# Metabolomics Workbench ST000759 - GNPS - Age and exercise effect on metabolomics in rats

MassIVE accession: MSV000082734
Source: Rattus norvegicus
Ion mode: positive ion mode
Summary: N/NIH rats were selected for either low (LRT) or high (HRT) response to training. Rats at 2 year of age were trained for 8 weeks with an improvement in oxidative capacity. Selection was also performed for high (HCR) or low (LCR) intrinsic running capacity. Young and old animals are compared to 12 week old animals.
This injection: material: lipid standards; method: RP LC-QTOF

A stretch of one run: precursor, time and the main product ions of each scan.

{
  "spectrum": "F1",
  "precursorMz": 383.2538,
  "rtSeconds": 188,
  "productMz": [383.256, 325.292, 323.226, 323.183, 322.997, 309.206, 256.965, 223.103, 88.111, 81.074],
  "y": [999, 22, 176, 29, 29, 312, 26, 24, 17, 18]
}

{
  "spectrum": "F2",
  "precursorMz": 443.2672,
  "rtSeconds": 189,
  "productMz": [443.265, 383.248, 382.985, 339.002, 323.223, 309.210],
  "y": [999, 126, 22, 60, 41, 664]
}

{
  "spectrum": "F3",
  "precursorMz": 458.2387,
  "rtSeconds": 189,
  "productMz": [458.243, 441.297, 440.236, 398.280, 398.242, 398.219, 338.203, 327.287, 324.183, 206.001],
  "y": [999, 94, 408, 119, 90, 328, 247, 433, 639, 129]
}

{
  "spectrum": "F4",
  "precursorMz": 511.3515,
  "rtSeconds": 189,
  "productMz": [511.353, 451.269, 451.241, 449.275, 184.072, 166.066, 59.064],
  "y": [999, 353, 93, 74, 36, 34, 76]
}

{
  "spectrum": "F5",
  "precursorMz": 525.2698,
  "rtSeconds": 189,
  "productMz": [525.271, 465.248, 405.242, 391.221, 391.202],
  "y": [295, 999, 34, 127, 141]
}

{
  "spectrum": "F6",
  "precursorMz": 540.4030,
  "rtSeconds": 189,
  "productMz": [523.447, 522.382, 480.263, 480.223, 420.211, 407.187, 406.197, 367.283, 299.174, 88.115],
  "y": [197, 99, 94, 999, 236, 131, 145, 179, 99, 615]
}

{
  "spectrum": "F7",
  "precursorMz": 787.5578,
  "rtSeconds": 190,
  "productMz": [787.555, 727.536, 653.495, 635.479, 443.266, 401.254, 383.248, 309.210],
  "y": [980, 349, 82, 47, 999, 49, 87, 232]
}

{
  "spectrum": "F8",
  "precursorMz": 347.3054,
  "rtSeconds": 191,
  "productMz": [330.012, 329.993, 329.296, 264.174, 255.266, 254.001, 174.991, 139.004, 98.983, 57.074],
  "y": [644, 87, 999, 116, 343, 114, 221, 84, 198, 108]
}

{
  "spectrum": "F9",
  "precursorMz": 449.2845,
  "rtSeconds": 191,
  "productMz": [449.285, 414.279, 389.257, 372.095, 367.281, 356.074, 315.215, 267.996, 104.993, 59.063],
  "y": [556, 67, 145, 80, 999, 160, 147, 108, 68, 447]
}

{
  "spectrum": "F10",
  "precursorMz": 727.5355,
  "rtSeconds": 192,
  "productMz": [667.512, 667.270, 653.494, 635.511, 635.487, 401.260, 383.248, 383.194, 369.286, 309.208],
  "y": [999, 88, 601, 306, 378, 258, 349, 67, 87, 730]
}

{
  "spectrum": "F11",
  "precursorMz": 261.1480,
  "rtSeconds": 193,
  "productMz": [201.097, 201.052, 201.019, 159.033, 141.037, 140.984, 140.005, 109.103, 99.978, 98.976],
  "y": [165, 220, 425, 294, 553, 356, 459, 325, 117, 999]
}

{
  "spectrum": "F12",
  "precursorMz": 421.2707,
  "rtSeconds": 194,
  "productMz": [421.274, 338.968, 316.919, 300.992, 257.001, 256.968, 198.956, 169.024, 113.007, 113.000],
  "y": [999, 78, 168, 139, 343, 207, 188, 941, 60, 344]
}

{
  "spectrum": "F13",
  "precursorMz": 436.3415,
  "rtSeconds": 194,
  "productMz": [436.346, 391.286, 279.158, 271.984, 167.039, 167.034, 149.025, 121.028, 71.085],
  "y": [999, 618, 205, 33, 52, 26, 733, 44, 34]
}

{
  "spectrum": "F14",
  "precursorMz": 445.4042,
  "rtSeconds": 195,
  "productMz": [316.186, 280.971, 60.083, 60.065, 59.063],
  "y": [44, 36, 52, 154, 999]
}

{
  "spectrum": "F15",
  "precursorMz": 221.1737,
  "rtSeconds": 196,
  "productMz": [203.075, 175.110, 161.032, 143.057, 143.017, 137.064, 135.090, 100.971, 98.976, 59.066],
  "y": [234, 363, 857, 437, 524, 257, 382, 385, 999, 295]
}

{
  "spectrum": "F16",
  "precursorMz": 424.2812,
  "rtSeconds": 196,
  "productMz": [424.280, 407.345, 266.152, 259.970, 239.147, 237.147, 222.124, 208.172, 133.086, 89.060],
  "y": [999, 236, 159, 94, 527, 437, 57, 65, 60, 49]
}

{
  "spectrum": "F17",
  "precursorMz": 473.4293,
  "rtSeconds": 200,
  "productMz": [473.431, 414.270, 413.266, 301.140, 88.113],
  "y": [498, 49, 999, 59, 446]
}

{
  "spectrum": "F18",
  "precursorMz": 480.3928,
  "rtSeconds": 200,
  "productMz": [480.400, 463.377, 422.228, 420.237, 372.995, 297.083, 90.123, 89.118, 88.113, 59.064],
  "y": [999, 53, 32, 40, 53, 47, 73, 330, 955, 71]
}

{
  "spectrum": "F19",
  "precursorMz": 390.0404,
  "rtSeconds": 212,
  "productMz": [345.959, 345.868, 330.024, 329.976, 329.930, 329.902, 307.180, 271.932, 130.060, 102.125],
  "y": [601, 300, 367, 293, 293, 293, 637, 999, 276, 286]
}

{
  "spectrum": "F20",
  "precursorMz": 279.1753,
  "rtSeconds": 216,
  "productMz": [219.090, 219.054, 205.085, 201.046, 159.033, 158.996, 149.023, 98.976, 88.113],
  "y": [206, 162, 30, 204, 787, 352, 287, 999, 34]
}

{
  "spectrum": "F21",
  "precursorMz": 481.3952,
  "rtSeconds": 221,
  "productMz": [481.399, 463.318, 421.270, 327.290, 169.026, 112.999, 89.117, 88.113],
  "y": [139, 246, 371, 999, 252, 59, 46, 68]
}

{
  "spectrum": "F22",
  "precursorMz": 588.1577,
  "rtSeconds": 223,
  "productMz": [588.156, 571.128, 553.119, 493.080, 477.051, 465.048, 415.035, 403.033, 326.967, 135.062],
  "y": [475, 202, 285, 329, 999, 140, 765, 174, 634, 432]
}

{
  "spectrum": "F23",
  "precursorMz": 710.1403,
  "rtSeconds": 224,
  "productMz": [710.148, 693.096, 675.113, 615.064, 599.036, 598.975, 537.018, 525.005, 197.078, 135.063],
  "y": [397, 136, 288, 331, 607, 75, 999, 96, 220, 364]
}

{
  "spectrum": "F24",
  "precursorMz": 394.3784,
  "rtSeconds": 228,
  "productMz": [394.376, 282.170, 195.121, 169.039, 168.037, 152.030, 151.028, 150.027, 149.023, 59.063],
  "y": [999, 101, 87, 146, 89, 271, 868, 614, 540, 953]
}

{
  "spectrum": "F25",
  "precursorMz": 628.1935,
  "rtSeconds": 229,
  "productMz": [628.192, 445.119, 429.088, 371.100, 355.070, 341.018, 281.051, 266.999, 223.063, 207.032],
  "y": [656, 288, 163, 999, 968, 197, 208, 217, 244, 83]
}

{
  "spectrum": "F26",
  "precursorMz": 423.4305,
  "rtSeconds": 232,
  "productMz": [423.429, 392.289, 363.072, 324.329, 257.039, 214.989, 150.030, 149.023, 88.114, 88.077],
  "y": [479, 31, 85, 402, 36, 114, 39, 112, 999, 92]
}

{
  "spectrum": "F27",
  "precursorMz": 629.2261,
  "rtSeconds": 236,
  "productMz": [446.119, 430.087, 372.102, 371.101, 356.070, 355.069, 342.018, 281.050, 266.999, 223.063],
  "y": [329, 214, 999, 617, 914, 648, 184, 174, 198, 258]
}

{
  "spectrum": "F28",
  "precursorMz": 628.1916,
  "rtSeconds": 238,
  "productMz": [628.194, 445.119, 429.088, 371.101, 355.070, 341.017, 281.050, 266.999, 223.063, 207.033],
  "y": [702, 280, 142, 999, 860, 184, 187, 197, 228, 80]
}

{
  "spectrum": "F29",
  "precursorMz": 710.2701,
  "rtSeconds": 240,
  "productMz": [710.270, 693.106, 675.098, 615.062, 599.032, 537.018, 525.013, 463.003, 197.078, 135.063],
  "y": [282, 63, 140, 305, 691, 999, 78, 69, 184, 310]
}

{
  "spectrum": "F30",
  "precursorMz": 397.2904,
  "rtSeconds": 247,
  "productMz": [397.294, 336.969, 334.991, 285.168, 276.945, 256.960, 216.945, 173.040, 155.031, 88.116],
  "y": [999, 67, 35, 135, 64, 56, 39, 127, 197, 72]
}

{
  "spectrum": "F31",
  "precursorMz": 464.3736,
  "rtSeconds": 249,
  "productMz": [464.372, 447.128, 447.109, 431.085, 355.065, 299.952, 281.053, 266.999, 171.140, 74.098],
  "y": [999, 34, 40, 54, 100, 43, 99, 48, 39, 600]
}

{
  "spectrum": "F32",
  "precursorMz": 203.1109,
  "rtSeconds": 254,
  "productMz": [186.113, 185.092, 168.107, 143.054, 143.018, 129.068, 128.955, 101.954, 101.010, 82.997],
  "y": [225, 96, 122, 999, 70, 134, 73, 166, 639, 975]
}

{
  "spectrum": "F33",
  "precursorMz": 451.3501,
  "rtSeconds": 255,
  "productMz": [451.345, 433.165, 391.095, 391.038, 356.928, 286.964, 102.127, 60.087, 60.066, 59.063],
  "y": [999, 22, 26, 26, 25, 24, 135, 47, 63, 231]
}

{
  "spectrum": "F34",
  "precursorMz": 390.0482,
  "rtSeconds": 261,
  "productMz": [373.327, 373.246, 371.914, 360.319, 355.285, 329.901, 304.919, 267.873, 167.034, 128.956],
  "y": [644, 858, 999, 773, 593, 470, 646, 576, 430, 609]
}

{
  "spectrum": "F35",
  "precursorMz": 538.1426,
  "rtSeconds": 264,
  "productMz": [538.144, 521.116, 503.105, 299.062, 297.082, 281.051, 223.063, 207.032, 191.000],
  "y": [451, 438, 98, 161, 105, 942, 999, 569, 38]
}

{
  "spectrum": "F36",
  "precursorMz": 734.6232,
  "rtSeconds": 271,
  "productMz": [734.622, 397.291, 396.294, 285.167],
  "y": [569, 999, 34, 103]
}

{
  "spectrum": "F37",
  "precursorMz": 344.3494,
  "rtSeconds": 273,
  "productMz": [344.350, 327.200, 327.078, 327.006, 251.046, 251.000, 233.033, 215.025, 174.992, 98.986],
  "y": [999, 38, 658, 200, 33, 82, 26, 40, 77, 90]
}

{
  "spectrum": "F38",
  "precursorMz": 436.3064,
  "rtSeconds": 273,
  "productMz": [419.314, 391.285, 376.290, 374.271, 279.160, 261.146, 167.033, 149.024, 113.133, 71.089],
  "y": [97, 999, 385, 42, 127, 69, 157, 902, 37, 42]
}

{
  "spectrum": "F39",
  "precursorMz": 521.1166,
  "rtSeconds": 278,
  "productMz": [521.119, 503.110, 400.984, 400.851, 398.844, 326.963, 297.084, 281.051, 223.063, 207.032],
  "y": [485, 425, 206, 146, 114, 124, 154, 999, 573, 490]
}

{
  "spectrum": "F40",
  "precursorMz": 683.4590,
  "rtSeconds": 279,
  "productMz": [683.458, 666.281, 623.317, 623.236, 623.153, 545.279, 413.262, 309.281, 293.199, 59.063],
  "y": [999, 63, 68, 39, 58, 45, 97, 62, 60, 44]
}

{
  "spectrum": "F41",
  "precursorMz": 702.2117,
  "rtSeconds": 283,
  "productMz": [702.211, 667.172, 445.119, 429.088, 371.101, 355.070, 341.018, 281.051, 266.999, 223.064],
  "y": [999, 196, 562, 614, 768, 828, 394, 265, 175, 198]
}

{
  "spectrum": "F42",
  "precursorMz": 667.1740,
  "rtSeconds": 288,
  "productMz": [667.177, 607.172, 544.942, 544.860, 498.903, 429.097, 429.072, 355.067, 341.023, 100.115],
  "y": [747, 475, 901, 675, 647, 999, 733, 545, 594, 386]
}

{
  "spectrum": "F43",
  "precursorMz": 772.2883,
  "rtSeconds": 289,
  "productMz": [772.289, 712.106, 712.085, 710.028, 573.182, 563.068, 355.078, 341.022, 149.060, 88.113],
  "y": [999, 107, 107, 106, 128, 55, 25, 49, 32, 712]
}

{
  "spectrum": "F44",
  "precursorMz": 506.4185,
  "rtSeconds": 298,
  "productMz": [506.422, 399.126, 116.145, 102.130, 88.114],
  "y": [999, 195, 117, 37, 767]
}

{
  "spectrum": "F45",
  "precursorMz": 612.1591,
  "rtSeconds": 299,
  "productMz": [612.163, 595.144, 487.041, 371.103, 355.069, 299.063, 297.082, 281.050, 223.064, 207.032],
  "y": [973, 172, 103, 354, 999, 165, 380, 995, 200, 144]
}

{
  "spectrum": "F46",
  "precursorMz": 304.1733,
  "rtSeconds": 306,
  "productMz": [287.229, 287.147, 184.078, 183.950, 178.060, 113.060, 111.075, 69.039],
  "y": [50, 619, 159, 396, 78, 999, 62, 49]
}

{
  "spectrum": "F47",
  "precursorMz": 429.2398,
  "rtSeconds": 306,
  "productMz": [429.240, 339.985, 103.133, 102.128, 88.115],
  "y": [999, 21, 11, 31, 53]
}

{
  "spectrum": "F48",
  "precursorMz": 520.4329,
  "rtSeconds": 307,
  "productMz": [520.440, 503.293, 485.288, 414.277, 414.255, 413.265, 371.092, 129.048, 102.129, 88.114],
  "y": [392, 266, 157, 109, 380, 253, 171, 121, 449, 999]
}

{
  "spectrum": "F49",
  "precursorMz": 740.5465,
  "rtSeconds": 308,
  "productMz": [740.541, 626.734, 414.264, 413.253, 350.337, 88.112],
  "y": [999, 11, 18, 49, 99, 86]
}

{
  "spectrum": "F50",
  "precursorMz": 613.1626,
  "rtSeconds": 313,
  "productMz": [613.161, 596.134, 356.070, 355.070, 298.083, 297.082, 282.051, 281.051, 223.063, 207.031],
  "y": [999, 308, 626, 442, 400, 378, 825, 807, 195, 134]
}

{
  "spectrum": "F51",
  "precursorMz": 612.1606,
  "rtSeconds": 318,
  "productMz": [612.162, 595.135, 373.079, 355.070, 299.060, 297.082, 281.051, 266.998, 223.063, 207.032],
  "y": [647, 217, 65, 828, 78, 549, 999, 70, 241, 148]
}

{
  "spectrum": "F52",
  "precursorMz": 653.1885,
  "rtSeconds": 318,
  "productMz": [653.189, 593.231, 593.059, 590.956, 548.900, 533.346, 413.259, 262.980, 119.086, 59.064],
  "y": [999, 46, 23, 35, 22, 33, 77, 77, 114, 224]
}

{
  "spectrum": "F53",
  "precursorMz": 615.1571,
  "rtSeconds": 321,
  "productMz": [615.160, 598.136, 358.069, 357.068, 356.069, 298.082, 284.050, 283.049, 282.052, 281.050],
  "y": [999, 189, 287, 243, 218, 140, 215, 264, 290, 212]
}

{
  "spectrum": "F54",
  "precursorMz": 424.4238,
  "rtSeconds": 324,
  "productMz": [424.425, 407.334, 407.258, 325.283, 239.148, 177.111, 133.085, 89.063, 88.118, 59.063],
  "y": [620, 351, 67, 80, 999, 73, 194, 194, 83, 336]
}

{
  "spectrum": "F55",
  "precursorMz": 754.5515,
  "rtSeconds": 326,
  "productMz": [754.550, 719.250, 364.182, 102.134, 102.128, 101.113, 100.116, 88.116],
  "y": [999, 18, 19, 10, 53, 10, 17, 6]
}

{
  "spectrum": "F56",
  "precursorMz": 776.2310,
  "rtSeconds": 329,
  "productMz": [776.229, 741.191, 503.106, 445.119, 429.088, 371.100, 355.069, 341.017, 281.050, 266.999],
  "y": [999, 224, 213, 306, 298, 533, 530, 222, 250, 101]
}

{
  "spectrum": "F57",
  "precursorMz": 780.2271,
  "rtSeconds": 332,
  "productMz": [780.227, 745.190, 447.116, 431.086, 373.099, 372.099, 357.067, 355.069, 343.015, 283.049],
  "y": [999, 148, 75, 73, 135, 60, 133, 58, 55, 56]
}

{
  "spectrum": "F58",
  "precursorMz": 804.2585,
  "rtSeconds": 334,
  "productMz": [804.257, 414.269, 413.266, 371.099, 301.143],
  "y": [999, 342, 457, 21, 43]
}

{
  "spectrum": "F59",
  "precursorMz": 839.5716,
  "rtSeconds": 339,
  "productMz": [839.573, 822.548, 579.533, 449.359],
  "y": [173, 104, 999, 34]
}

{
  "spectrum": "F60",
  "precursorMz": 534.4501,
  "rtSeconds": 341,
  "productMz": [534.450, 517.231, 499.225, 474.289, 439.128, 397.040, 144.116, 143.117, 102.126, 88.113],
  "y": [999, 47, 46, 105, 104, 102, 51, 79, 28, 660]
}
